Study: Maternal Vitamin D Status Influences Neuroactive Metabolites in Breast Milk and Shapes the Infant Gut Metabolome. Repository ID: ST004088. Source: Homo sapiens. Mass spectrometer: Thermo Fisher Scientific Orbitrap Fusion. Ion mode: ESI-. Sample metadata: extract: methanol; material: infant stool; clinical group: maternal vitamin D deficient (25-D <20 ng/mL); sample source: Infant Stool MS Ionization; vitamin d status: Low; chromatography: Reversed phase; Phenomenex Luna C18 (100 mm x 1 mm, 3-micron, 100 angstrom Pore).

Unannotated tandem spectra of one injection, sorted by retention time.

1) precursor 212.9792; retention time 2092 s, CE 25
{"mz": [201.071, 202.050, 202.079, 202.101, 202.114, 202.887], "intensity": [3, 8, 100, 10, 3, 5]}

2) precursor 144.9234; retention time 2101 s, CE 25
{"mz": [56.183, 58.485, 66.248, 66.383, 74.343, 100.115, 100.933, 111.199], "intensity": [8, 8, 8, 8, 7, 9, 100, 10]}

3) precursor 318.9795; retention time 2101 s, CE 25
{"mz": [118.992, 168.989, 202.079, 202.101, 202.108, 318.980], "intensity": [34, 100, 73, 8, 4, 73]}

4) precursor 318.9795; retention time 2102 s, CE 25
{"mz": [118.992, 168.989, 169.993, 201.070, 202.043, 202.079, 202.101, 202.108, 202.113, 318.980], "intensity": [25, 70, 4, 2, 4, 100, 10, 5, 2, 69]}

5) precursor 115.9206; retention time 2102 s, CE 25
{"mz": [61.682, 77.560, 85.198, 88.136, 97.371, 99.925, 104.454, 115.920], "intensity": [7, 7, 7, 8, 7, 65, 6, 100]}

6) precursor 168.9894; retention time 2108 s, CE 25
{"mz": [56.018, 126.054, 156.821, 168.989], "intensity": [28, 30, 28, 100]}

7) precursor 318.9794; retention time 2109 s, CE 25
{"mz": [118.992, 168.989, 202.079, 202.101, 202.107, 202.114, 202.888, 318.980], "intensity": [40, 100, 86, 9, 5, 4, 3, 90]}

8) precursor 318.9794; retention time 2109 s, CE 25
{"mz": [118.992, 168.989, 169.993, 202.079, 202.101, 202.107, 202.114, 202.885, 318.980], "intensity": [44, 100, 5, 92, 11, 5, 4, 3, 46]}

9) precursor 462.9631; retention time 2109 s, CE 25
{"mz": [150.939, 202.043, 202.079, 202.101, 202.108], "intensity": [2, 4, 100, 11, 5]}

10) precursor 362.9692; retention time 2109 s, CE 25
{"mz": [118.992, 168.989, 202.079, 202.101, 202.108, 318.979, 319.001, 319.983], "intensity": [15, 40, 100, 10, 5, 56, 2, 3]}

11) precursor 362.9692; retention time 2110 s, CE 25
{"mz": [118.992, 150.937, 168.989, 202.079, 202.101, 202.107, 202.888, 318.980, 319.984], "intensity": [14, 2, 32, 100, 11, 4, 4, 19, 2]}

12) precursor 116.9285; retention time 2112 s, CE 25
{"mz": [68.089, 73.029, 99.925, 100.926, 116.928], "intensity": [3, 23, 72, 4, 100]}

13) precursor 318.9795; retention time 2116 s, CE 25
{"mz": [118.992, 168.989, 202.044, 202.079, 202.101, 202.107, 318.980], "intensity": [51, 100, 4, 51, 6, 3, 58]}

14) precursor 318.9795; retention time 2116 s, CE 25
{"mz": [118.992, 168.989, 169.993, 174.956, 202.079, 202.101, 202.107, 318.980], "intensity": [34, 100, 5, 4, 54, 6, 3, 79]}

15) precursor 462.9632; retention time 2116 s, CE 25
{"mz": [150.938, 202.044, 202.079, 202.101, 202.107, 202.887, 418.974], "intensity": [3, 4, 100, 10, 5, 4, 3]}

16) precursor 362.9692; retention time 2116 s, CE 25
{"mz": [118.992, 168.989, 202.079, 202.101, 202.107, 202.114, 202.889, 318.980, 319.984], "intensity": [18, 60, 100, 12, 5, 3, 4, 73, 5]}

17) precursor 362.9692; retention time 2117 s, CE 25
{"mz": [118.992, 168.989, 202.079, 202.101, 202.107, 202.115, 318.980, 319.983], "intensity": [18, 63, 100, 11, 5, 4, 73, 6]}

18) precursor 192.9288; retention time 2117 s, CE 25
{"mz": [73.087, 102.933, 115.991, 130.939], "intensity": [56, 100, 66, 89]}

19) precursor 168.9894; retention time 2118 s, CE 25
{"mz": [68.050, 114.999, 131.131, 168.989], "intensity": [6, 6, 6, 100]}

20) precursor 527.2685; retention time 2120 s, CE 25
{"mz": [96.960, 152.995, 202.079, 202.101, 202.114, 202.888], "intensity": [4, 2, 100, 9, 2, 2]}

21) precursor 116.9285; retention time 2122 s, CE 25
{"mz": [73.029, 78.902, 99.008, 99.925, 116.928], "intensity": [21, 1, 2, 48, 100]}

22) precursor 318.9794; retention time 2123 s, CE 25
{"mz": [118.992, 168.989, 202.079, 202.101, 318.980], "intensity": [41, 100, 19, 2, 60]}

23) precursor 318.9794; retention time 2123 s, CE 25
{"mz": [118.992, 168.989, 169.993, 202.079, 202.101, 318.980], "intensity": [43, 100, 6, 39, 3, 73]}

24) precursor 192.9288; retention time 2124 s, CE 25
{"mz": [58.653, 59.012, 61.327, 76.210, 85.856, 99.008, 102.933, 104.844, 111.418, 135.687, 140.219, 146.234, 150.572, 173.547], "intensity": [28, 28, 24, 31, 26, 25, 100, 33, 32, 29, 25, 29, 26, 36]}

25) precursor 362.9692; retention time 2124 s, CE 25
{"mz": [118.992, 168.989, 169.993, 202.079, 202.101, 202.107, 202.114, 318.958, 318.980, 319.983], "intensity": [31, 100, 3, 69, 8, 3, 2, 2, 73, 4]}

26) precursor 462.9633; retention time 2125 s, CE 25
{"mz": [168.989, 202.050, 202.079, 202.101, 202.108, 202.114, 202.888, 218.986, 418.974], "intensity": [3, 8, 100, 9, 3, 4, 2, 4, 3]}

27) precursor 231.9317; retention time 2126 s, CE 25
{"mz": [150.940, 157.931, 187.942, 202.079, 202.101, 202.107, 202.113, 202.887], "intensity": [3, 2, 3, 100, 10, 4, 3, 4]}

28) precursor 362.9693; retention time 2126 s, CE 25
{"mz": [118.992, 168.989, 169.993, 202.039, 202.079, 202.101, 202.108, 202.114, 202.888, 318.958, 318.980, 319.002, 319.983], "intensity": [31, 92, 3, 3, 100, 10, 5, 4, 3, 2, 92, 2, 7]}

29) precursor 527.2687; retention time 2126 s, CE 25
{"mz": [96.960, 152.996, 202.039, 202.043, 202.050, 202.079, 202.101, 202.107, 202.113, 202.890, 439.273, 527.269], "intensity": [12, 2, 2, 2, 5, 75, 7, 3, 2, 2, 2, 100]}

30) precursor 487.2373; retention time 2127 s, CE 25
{"mz": [202.050, 202.079, 202.101, 202.107, 487.237], "intensity": [6, 100, 10, 4, 46]}
